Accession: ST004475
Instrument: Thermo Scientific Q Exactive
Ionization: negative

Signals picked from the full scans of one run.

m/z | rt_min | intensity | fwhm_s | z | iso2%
206.942 | 5.72 | 3.7e4 | 7 | - | -
314.946 | 5.72 | 3.0e4 | 5 | - | -
101.024 | 5.73 | 3.2e5 | 12 | - | -
171.958 | 5.73 | 2.5e5 | 5 | - | -
148.907 | 5.73 | 1.5e5 | 3 | - | -
243.010 | 5.73 | 1.2e5 | 9 | - | -
215.838 | 5.73 | 6.2e4 | 4 | - | -
220.996 | 5.73 | 5.9e4 | 8 | - | -
99.047 | 5.73 | 5.2e4 | 11 | - | -
90.028 | 5.73 | 4.3e4 | 6 | - | -
94.981 | 5.74 | 2.7e5 | 6 | - | -
155.874 | 5.74 | 2.7e5 | 2 | - | -
174.992 | 5.74 | 1.9e5 | 7 | - | -
182.922 | 5.74 | 1.3e5 | 2 | - | -
136.862 | 5.74 | 1.2e5 | 2 | - | -
173.956 | 5.74 | 1.2e5 | 4 | - | -
157.872 | 5.74 | 8.9e4 | 2 | - | -
116.035 | 5.74 | 7.3e4 | 7 | - | -
224.803 | 5.74 | 6.9e4 | 2 | - | -
232.975 | 5.74 | 6.5e4 | 9 | - | -
278.929 | 5.74 | 6.5e4 | 4 | - | -
131.035 | 5.74 | 4.3e4 | 6 | - | -
172.958 | 5.74 | 4.1e4 | 4 | - | -
245.043 | 5.74 | 3.9e4 | 8 | - | -
238.877 | 5.74 | 3.2e4 | 3 | - | -
211.134 | 5.74 | 3.2e4 | 9 | - | -
79.957 | 5.74 | 2.9e4 | 7 | - | -
158.939 | 5.75 | 2.2e5 | 4 | - | -
165.038 | 5.75 | 2.0e5 | 4 | - | -
145.051 | 5.75 | 2.0e5 | 6 | - | -
119.976 | 5.75 | 1.6e5 | 3 | - | -
116.935 | 5.75 | 1.5e5 | 7 | - | -
74.024 | 5.75 | 1.4e5 | 5 | - | -
116.929 | 5.75 | 1.3e5 | 4 | - | -
160.935 | 5.75 | 9.8e4 | 2 | - | -
159.066 | 5.75 | 7.3e4 | 9 | - | -
195.051 | 5.75 | 7.1e4 | 6 | - | -
138.860 | 5.75 | 7.0e4 | 2 | - | -
99.009 | 5.75 | 5.5e4 | 9 | - | -
96.960 | 5.75 | 5.2e4 | 7 | - | -
157.871 | 5.75 | 4.8e4 | 2 | - | -
251.071 | 5.75 | 4.7e4 | 6 | - | -
72.009 | 5.75 | 4.0e4 | 5 | - | -
84.009 | 5.75 | 3.9e4 | 7 | - | -
102.056 | 5.75 | 3.8e4 | 6 | - | -
231.087 | 5.75 | 3.7e4 | 7 | - | -
83.001 | 5.75 | 3.6e4 | 5 | - | -
242.176 | 5.75 | 2.9e4 | 4 | - | -
156.912 | 5.76 | 1.7e5 | 5 | - | -
203.028 | 5.76 | 1.4e5 | 2 | - | -
418.974 | 5.76 | 1.2e5 | 2 | - | -
201.077 | 5.76 | 5.0e4 | 7 | - | -
163.024 | 5.76 | 3.7e4 | 7 | - | -
125.097 | 5.76 | 2.9e4 | 13 | - | -
360.990 | 5.77 | 2.1e5 | 2 | - | -
278.986 | 5.77 | 1.4e5 | 2 | - | -
305.161 | 5.77 | 1.1e5 | 2 | - | -
190.015 | 5.77 | 8.6e4 | 2 | - | -
120.017 | 5.77 | 6.0e4 | 3 | - | -
282.057 | 5.78 | 3.1e5 | 3 | - | -
265.075 | 5.78 | 2.0e5 | 2 | - | -
459.326 | 5.78 | 2.0e5 | 3 | - | -
142.074 | 5.78 | 1.6e5 | 3 | - | -
180.957 | 5.78 | 1.1e5 | 3 | - | -
137.991 | 5.78 | 9.6e4 | 3 | - | -
545.015 | 5.78 | 9.3e4 | 3 | - | -
171.027 | 5.78 | 6.0e4 | 3 | - | -
381.009 | 5.79 | 3.3e5 | 3 | - | -
283.029 | 5.79 | 2.7e5 | 3 | - | -
390.001 | 5.79 | 1.9e5 | 3 | - | -
615.995 | 5.79 | 1.8e5 | 2 | - | -
122.024 | 5.79 | 8.4e4 | 12 | - | -
203.032 | 5.80 | 2.5e5 | 4 | - | -
932.526 | 5.80 | 2.4e5 | 3 | - | -
387.265 | 5.80 | 2.3e5 | 2 | - | -
463.012 | 5.80 | 2.2e5 | 3 | - | -
575.997 | 5.80 | 1.4e5 | 2 | - | -
141.285 | 5.80 | 1.0e5 | 11 | - | -
198.975 | 5.81 | 2.6e5 | 12 | - | -
82.003 | 5.81 | 2.4e5 | 6 | - | -
633.536 | 5.81 | 1.9e5 | 3 | - | -
636.044 | 5.82 | 2.7e5 | 3 | - | -
210.000 | 5.83 | 2.8e5 | 8 | - | -
550.622 | 5.83 | 2.7e5 | 5 | - | -
604.014 | 5.83 | 2.5e5 | 8 | - | -
813.016 | 5.83 | 2.4e5 | 6 | - | -
718.047 | 5.83 | 2.2e5 | 4 | - | -
691.187 | 5.83 | 1.8e5 | 9 | - | -
632.529 | 5.83 | 1.6e5 | 2 | - | -
113.993 | 5.83 | 1.0e5 | 11 | - | -
714.432 | 5.83 | 8.7e4 | 3 | - | -
591.025 | 5.84 | 2.6e5 | 3 | - | -
444.985 | 5.84 | 2.6e5 | 9 | - | -
157.012 | 5.84 | 1.1e5 | 6 | - | -
619.020 | 5.85 | 2.0e5 | 6 | - | -
701.023 | 5.85 | 1.8e5 | 6 | - | -
82.003 | 5.86 | 3.0e5 | 6 | - | -
85.595 | 5.86 | 7.4e4 | 11 | - | -
141.178 | 5.87 | 2.7e5 | 10 | - | -
97.026 | 5.87 | 1.9e5 | 3 | - | -
140.749 | 5.87 | 1.5e5 | 15 | - | -
897.499 | 5.88 | 3.0e5 | 15 | - | -
140.009 | 5.88 | 2.1e5 | 11 | - | -
633.545 | 5.88 | 2.0e5 | 7 | - | -
973.528 | 5.88 | 9.4e4 | 4 | - | -
72.072 | 5.88 | 4.1e4 | 4 | - | -
550.617 | 5.88 | 2.9e5 | 9 | - | -
686.519 | 5.88 | 2.2e5 | 4 | - | -
141.195 | 5.88 | 2.1e5 | 10 | - | -
632.522 | 5.88 | 1.8e5 | 6 | - | -
892.026 | 5.88 | 8.5e4 | 11 | - | -
80.925 | 5.88 | 4.4e4 | 6 | - | -
658.000 | 5.90 | 2.0e5 | 3 | - | -
839.546 | 5.90 | 9.0e4 | 4 | - | -
577.549 | 5.90 | 8.1e4 | 8 | - | -
120.038 | 5.90 | 7.5e4 | 4 | - | -
526.987 | 5.90 | 6.9e4 | 8 | - | -
714.426 | 5.90 | 6.5e4 | 6 | - | -
973.026 | 5.91 | 2.2e5 | 5 | - | -
692.072 | 5.91 | 6.6e4 | 8 | - | -
809.523 | 5.92 | 2.6e5 | 6 | 2 | -
891.526 | 5.92 | 2.6e5 | 7 | - | -
137.991 | 5.92 | 1.4e5 | 16 | - | -
769.022 | 5.92 | 8.0e4 | 9 | - | -
124.002 | 5.93 | 3.2e5 | 14 | - | -
305.083 | 5.93 | 1.5e5 | 4 | - | -
141.178 | 5.94 | 2.8e5 | 5 | - | -
591.025 | 5.94 | 2.7e5 | 8 | - | -
447.034 | 5.94 | 1.7e5 | 13 | - | -
545.015 | 5.95 | 2.0e5 | 4 | - | -
282.976 | 5.95 | 1.3e5 | 7 | - | -
139.748 | 5.95 | 1.2e5 | 12 | - | -
604.014 | 5.96 | 3.3e5 | 4 | 2 | -
305.855 | 5.96 | 1.7e5 | 11 | - | -
635.015 | 5.96 | 1.6e5 | 17 | - | -
374.006 | 5.96 | 7.6e4 | 5 | - | -
768.522 | 5.97 | 3.1e5 | 9 | - | -
697.998 | 5.97 | 3.0e5 | 4 | - | -
469.359 | 5.97 | 2.7e5 | 8 | - | -
346.019 | 5.97 | 2.3e5 | 11 | - | -
155.032 | 5.97 | 1.8e5 | 5 | - | -
551.451 | 5.97 | 1.6e5 | 4 | - | -
533.991 | 5.97 | 1.5e5 | 3 | - | -
283.264 | 5.97 | 1.5e5 | 3 | - | -
553.011 | 5.99 | 3.3e5 | 4 | - | -
528.066 | 5.99 | 2.7e5 | 8 | - | -
140.857 | 5.99 | 2.6e5 | 6 | - | -
627.018 | 5.99 | 1.7e5 | 2 | - | -
180.957 | 5.99 | 1.4e5 | 4 | - | -
117.019 | 5.99 | 1.2e5 | 4 | - | -
113.061 | 5.99 | 5.6e4 | 2 | - | -
739.500 | 6.00 | 1.1e5 | 6 | - | -
493.993 | 6.00 | 1.1e5 | 9 | - | -
197.043 | 6.00 | 9.5e4 | 11 | - | -
698.499 | 6.00 | 5.9e4 | 8 | - | -
140.985 | 6.01 | 2.2e5 | 3 | - | -
82.003 | 6.01 | 1.9e5 | 6 | - | -
986.011 | 6.02 | 1.3e5 | 2 | - | -
171.027 | 6.02 | 1.0e5 | 7 | - | -
113.993 | 6.02 | 5.1e4 | 3 | - | -
903.505 | 6.02 | 4.3e4 | 5 | - | -
381.009 | 6.03 | 2.8e5 | 19 | - | -
463.012 | 6.03 | 2.7e5 | 11 | - | -
615.995 | 6.03 | 2.5e5 | 5 | - | -
238.994 | 6.03 | 2.2e5 | 17 | - | -
428.022 | 6.03 | 2.2e5 | 3 | - | -
365.032 | 6.03 | 2.1e5 | 2 | - | -
74.024 | 6.03 | 2.1e5 | 2 | - | -
122.022 | 6.03 | 1.6e5 | 7 | - | -
140.862 | 6.03 | 9.6e4 | 7 | - | -
141.285 | 6.03 | 8.1e4 | 9 | - | -
102.056 | 6.03 | 5.6e4 | 7 | - | -
141.967 | 6.03 | 2.3e5 | 12 | 3 | -
111.020 | 6.03 | 1.4e5 | 6 | - | -
72.009 | 6.03 | 9.3e4 | 4 | - | -
130.061 | 6.04 | 2.2e5 | 6 | - | -
417.322 | 6.04 | 2.0e5 | 24 | - | -
386.786 | 6.04 | 1.9e5 | 6 | - | -
468.707 | 6.04 | 1.1e5 | 3 | - | -
199.009 | 6.04 | 1.1e5 | 7 | - | -
575.494 | 6.04 | 9.8e4 | 3 | - | -
914.986 | 6.04 | 4.4e4 | 4 | - | -
862.002 | 6.05 | 1.5e5 | 5 | 2 | -
239.060 | 6.05 | 8.3e4 | 10 | - | -
245.043 | 6.06 | 2.6e5 | 10 | - | -
103.957 | 6.06 | 2.3e5 | 4 | - | -
97.066 | 6.06 | 1.5e5 | 3 | - | -
128.005 | 6.06 | 1.0e5 | 7 | - | -
197.049 | 6.07 | 1.2e5 | 9 | - | -
300.010 | 6.07 | 7.7e4 | 3 | - | -
411.990 | 6.07 | 4.3e4 | 7 | - | -
234.976 | 6.08 | 1.4e5 | 5 | - | -
120.017 | 6.08 | 9.4e4 | 7 | - | -
390.034 | 6.08 | 7.8e4 | 2 | - | -
283.029 | 6.09 | 3.0e5 | 18 | - | -
142.996 | 6.09 | 1.7e5 | 17 | - | -
390.294 | 6.09 | 1.3e5 | 3 | - | -
791.980 | 6.09 | 1.2e5 | 5 | - | -
460.330 | 6.09 | 9.9e4 | 7 | - | -
273.053 | 6.09 | 7.9e4 | 8 | - | -
762.960 | 6.09 | 7.3e4 | 5 | - | -
926.965 | 6.09 | 6.6e4 | 4 | - | -
157.012 | 6.09 | 5.4e4 | 9 | - | -
328.984 | 6.10 | 2.2e5 | 18 | - | -
459.327 | 6.10 | 2.0e5 | 12 | - | -
251.071 | 6.10 | 1.8e5 | 11 | - | -
238.031 | 6.10 | 1.3e5 | 7 | - | -
472.003 | 6.10 | 1.3e5 | 10 | - | -
113.993 | 6.10 | 6.1e4 | 5 | - | -
885.962 | 6.10 | 5.9e4 | 5 | - | -
82.003 | 6.11 | 1.8e5 | 6 | - | -
402.037 | 6.11 | 1.6e5 | 6 | - | -
180.038 | 6.11 | 8.7e4 | 6 | - | -
554.006 | 6.11 | 6.9e4 | 7 | - | -
112.999 | 6.11 | 6.1e4 | 5 | - | -
182.955 | 6.11 | 5.8e4 | 8 | - | -
283.060 | 6.11 | 5.1e4 | 5 | - | -
141.042 | 6.12 | 2.4e5 | 5 | - | -
333.155 | 6.12 | 1.1e5 | 6 | - | -
321.155 | 6.12 | 8.8e4 | 6 | - | -
111.045 | 6.12 | 8.3e4 | 7 | - | -
140.988 | 6.12 | 6.4e4 | 6 | - | -
680.957 | 6.12 | 6.2e4 | 9 | - | -
405.213 | 6.12 | 5.6e4 | 8 | - | -
141.285 | 6.12 | 5.5e4 | 7 | - | -
245.103 | 6.12 | 4.9e4 | 7 | - | -
143.076 | 6.12 | 4.3e4 | 6 | - | -
390.001 | 6.13 | 3.3e5 | 9 | - | -
225.994 | 6.13 | 2.8e5 | 7 | - | -
307.998 | 6.13 | 2.3e5 | 8 | - | -
320.034 | 6.13 | 1.9e5 | 6 | - | -
379.197 | 6.13 | 1.8e5 | 7 | - | -
484.040 | 6.13 | 1.0e5 | 5 | - | -
346.260 | 6.13 | 8.9e4 | 7 | - | -
289.129 | 6.13 | 5.5e4 | 3 | - | -
586.974 | 6.13 | 5.4e4 | 3 | - | -
387.202 | 6.13 | 5.3e4 | 8 | - | -
267.090 | 6.13 | 4.9e4 | 8 | - | -
451.255 | 6.13 | 4.8e4 | 4 | - | -
113.061 | 6.14 | 3.0e5 | 7 | - | -
265.075 | 6.14 | 2.2e5 | 9 | - | -
97.066 | 6.14 | 1.9e5 | 6 | - | -
305.160 | 6.14 | 1.4e5 | 9 | - | -
163.024 | 6.14 | 1.2e5 | 5 | - | -
259.091 | 6.14 | 1.0e5 | 2 | - | -
215.051 | 6.14 | 1.0e5 | 13 | - | -
361.187 | 6.14 | 9.8e4 | 6 | - | -
319.176 | 6.14 | 9.0e4 | 5 | - | -
403.234 | 6.14 | 7.6e4 | 3 | - | -
153.092 | 6.14 | 7.5e4 | 5 | - | -
435.223 | 6.14 | 7.4e4 | 6 | - | -
273.134 | 6.14 | 7.0e4 | 5 | - | -
433.244 | 6.14 | 6.9e4 | 5 | - | -
389.218 | 6.14 | 6.7e4 | 4 | - | -
165.028 | 6.14 | 6.4e4 | 5 | - | -
459.260 | 6.14 | 5.9e4 | 5 | - | -
275.150 | 6.14 | 5.9e4 | 4 | - | -
461.276 | 6.14 | 5.7e4 | 4 | - | -
453.234 | 6.14 | 5.5e4 | 3 | - | -
361.223 | 6.14 | 5.3e4 | 5 | - | -
493.265 | 6.14 | 5.3e4 | 2 | - | -
519.317 | 6.14 | 5.2e4 | 5 | - | -
463.255 | 6.14 | 5.0e4 | 5 | - | -
181.035 | 6.14 | 4.6e4 | 3 | - | -
421.208 | 6.14 | 4.5e4 | 4 | - | -
319.140 | 6.14 | 4.3e4 | 7 | - | -
164.039 | 6.15 | 1.5e5 | 13 | - | -
437.239 | 6.15 | 1.2e5 | 6 | - | -
317.160 | 6.15 | 1.0e5 | 8 | - | -
246.042 | 6.15 | 9.5e4 | 5 | - | -
137.061 | 6.15 | 9.2e4 | 5 | - | -
241.108 | 6.15 | 8.6e4 | 6 | - | -
477.270 | 6.15 | 8.0e4 | 4 | - | -
352.213 | 6.15 | 7.6e4 | 8 | - | -
335.171 | 6.15 | 7.0e4 | 4 | - | -
449.239 | 6.15 | 7.0e4 | 3 | - | -
391.197 | 6.15 | 6.8e4 | 5 | - | -
95.050 | 6.15 | 6.7e4 | 6 | - | -
331.176 | 6.15 | 6.4e4 | 7 | - | -
97.030 | 6.15 | 6.3e4 | 4 | - | -
291.145 | 6.15 | 6.0e4 | 5 | - | -
535.312 | 6.15 | 5.5e4 | 4 | - | -
127.077 | 6.15 | 5.4e4 | 7 | - | -
316.979 | 6.15 | 5.2e4 | 6 | - | -
373.187 | 6.15 | 4.7e4 | 5 | - | -
196.011 | 6.15 | 4.3e4 | 5 | - | -
359.171 | 6.15 | 3.9e4 | 6 | - | -
331.140 | 6.15 | 3.1e4 | 4 | - | -
114.936 | 6.16 | 3.3e5 | 4 | - | -
105.955 | 6.16 | 1.9e5 | 6 | - | -
159.002 | 6.16 | 1.8e5 | 7 | - | -
311.169 | 6.16 | 1.8e5 | 5 | - | -
363.203 | 6.16 | 1.6e5 | 6 | 1 | -
421.244 | 6.16 | 1.3e5 | 6 | - | -
419.228 | 6.16 | 1.2e5 | 9 | - | -
375.202 | 6.16 | 1.1e5 | 3 | - | -
168.066 | 6.16 | 1.1e5 | 8 | - | -
297.153 | 6.16 | 9.1e4 | 5 | - | -
377.218 | 6.16 | 8.4e4 | 3 | - | -
519.347 | 6.16 | 8.3e4 | 7 | - | -
495.281 | 6.16 | 7.4e4 | 7 | - | -
299.150 | 6.16 | 6.6e4 | 6 | - | -
393.213 | 6.16 | 6.5e4 | 5 | - | -
301.166 | 6.16 | 5.8e4 | 6 | - | -
217.108 | 6.16 | 5.8e4 | 3 | - | -
193.065 | 6.16 | 5.7e4 | 16 | - | -
347.171 | 6.16 | 5.6e4 | 7 | - | -
261.134 | 6.16 | 5.0e4 | 6 | - | -
359.208 | 6.16 | 4.6e4 | 3 | - | -
395.192 | 6.16 | 4.5e4 | 3 | - | -
201.077 | 6.16 | 4.5e4 | 5 | - | -
196.073 | 6.16 | 4.5e4 | 6 | - | -
447.260 | 6.16 | 4.4e4 | 5 | - | -
321.192 | 6.16 | 4.3e4 | 6 | - | -
139.040 | 6.16 | 4.2e4 | 8 | - | -
122.037 | 6.16 | 4.0e4 | 5 | - | -
415.234 | 6.16 | 3.9e4 | 4 | - | -
195.102 | 6.16 | 3.8e4 | 5 | - | -
329.160 | 6.16 | 3.8e4 | 3 | - | -
491.286 | 6.16 | 3.8e4 | 3 | - | -
445.244 | 6.16 | 3.6e4 | 3 | - | -
475.255 | 6.16 | 3.4e4 | 3 | - | -
279.092 | 6.17 | 1.9e5 | 5 | - | -
99.045 | 6.17 | 1.5e5 | 6 | - | -
325.184 | 6.17 | 1.3e5 | 6 | - | -
224.165 | 6.17 | 1.0e5 | 6 | - | -
87.020 | 6.17 | 6.3e4 | 16 | - | -
345.192 | 6.17 | 5.8e4 | 6 | - | -
243.124 | 6.17 | 5.7e4 | 6 | - | -
357.192 | 6.17 | 5.5e4 | 9 | - | -
315.145 | 6.17 | 4.9e4 | 7 | - | -
614.986 | 6.17 | 4.8e4 | 9 | - | -
435.259 | 6.17 | 4.5e4 | 3 | - | -
190.036 | 6.17 | 4.0e4 | 5 | - | -
479.286 | 6.17 | 3.7e4 | 8 | - | -
507.281 | 6.17 | 3.4e4 | 4 | - | -
333.192 | 6.17 | 3.1e4 | 3 | - | -
94.981 | 6.18 | 2.4e5 | 12 | - | -
450.980 | 6.18 | 7.2e4 | 8 | - | -
158.911 | 6.18 | 6.0e4 | 20 | - | -
82.003 | 6.18 | 5.6e4 | 6 | - | -
129.976 | 6.18 | 5.2e4 | 3 | - | -
532.982 | 6.18 | 4.8e4 | 13 | - | -
112.999 | 6.18 | 4.7e4 | 4 | - | -
125.097 | 6.18 | 4.0e4 | 7 | - | -
115.921 | 6.18 | 3.1e4 | 3 | - | -
283.155 | 6.18 | 3.1e4 | 6 | - | -
130.061 | 6.19 | 2.4e5 | 43 | - | -
246.981 | 6.19 | 1.9e5 | 85 | - | -
141.178 | 6.19 | 6.6e4 | 3 | - | -
516.951 | 6.19 | 5.1e4 | 2 | - | -
109.030 | 6.19 | 4.3e4 | 6 | - | -
244.113 | 6.19 | 3.8e4 | 10 | - | -
141.065 | 6.19 | 3.7e4 | 9 | - | -
176.984 | 6.19 | 3.5e4 | 22 | - | -
120.035 | 6.20 | 2.7e5 | 14 | - | -
148.906 | 6.20 | 9.0e4 | 3 | - | -
598.954 | 6.20 | 3.6e4 | 9 | - | -
158.989 | 6.20 | 1.6e5 | 24 | - | -
150.921 | 6.20 | 1.0e5 | 19 | - | -
418.325 | 6.20 | 5.5e4 | 61 | - | -
219.007 | 6.20 | 4.3e4 | 4 | - | -
130.051 | 6.20 | 3.6e4 | 5 | - | -
195.077 | 6.20 | 3.5e4 | 14 | - | -
118.994 | 6.20 | 3.1e4 | 10 | - | -
223.045 | 6.20 | 2.8e4 | 5 | - | -
103.025 | 6.21 | 7.6e4 | 20 | - | -
114.920 | 6.21 | 3.9e4 | 16 | - | -
137.072 | 6.21 | 2.8e4 | 10 | - | -
158.939 | 6.22 | 3.0e5 | 19 | - | -
234.976 | 6.22 | 2.1e5 | 26 | - | -
164.042 | 6.22 | 1.7e5 | 20 | - | -
148.970 | 6.22 | 8.1e4 | 6 | - | -
128.045 | 6.22 | 7.8e4 | 53 | - | -
152.919 | 6.22 | 5.5e4 | 11 | - | -
168.002 | 6.22 | 5.2e4 | 3 | - | -
163.941 | 6.22 | 5.1e4 | 10 | - | -
156.060 | 6.22 | 3.0e4 | 7 | - | -
230.039 | 6.23 | 1.5e5 | 7 | - | -
119.947 | 6.23 | 3.6e4 | 5 | - | -
216.901 | 6.23 | 3.0e4 | 5 | - | -
101.981 | 6.24 | 8.6e4 | 13 | - | -
368.977 | 6.24 | 7.9e4 | 16 | - | -
112.923 | 6.24 | 7.1e4 | 20 | - | -
94.965 | 6.24 | 3.3e4 | 22 | - | -
338.999 | 6.24 | 2.9e4 | 22 | - | -
161.936 | 6.25 | 5.6e4 | 16 | - | -
123.946 | 6.25 | 5.3e4 | 5 | - | -
117.929 | 6.25 | 5.2e4 | 16 | - | -
122.025 | 6.25 | 4.9e4 | 12 | - | -
161.885 | 6.26 | 8.1e4 | 8 | - | -
235.974 | 6.26 | 4.4e4 | 20 | - | -
159.939 | 6.27 | 1.8e5 | 12 | - | -
243.010 | 6.27 | 1.3e5 | 554 | - | -
253.086 | 6.27 | 8.8e4 | 10 | - | -
182.893 | 6.27 | 3.4e4 | 11 | - | -
89.941 | 6.27 | 3.0e4 | 6 | - | -
159.887 | 6.28 | 2.3e5 | 13 | - | -
191.020 | 6.28 | 4.0e4 | 22 | - | -
85.004 | 6.28 | 3.5e4 | 9 | - | -
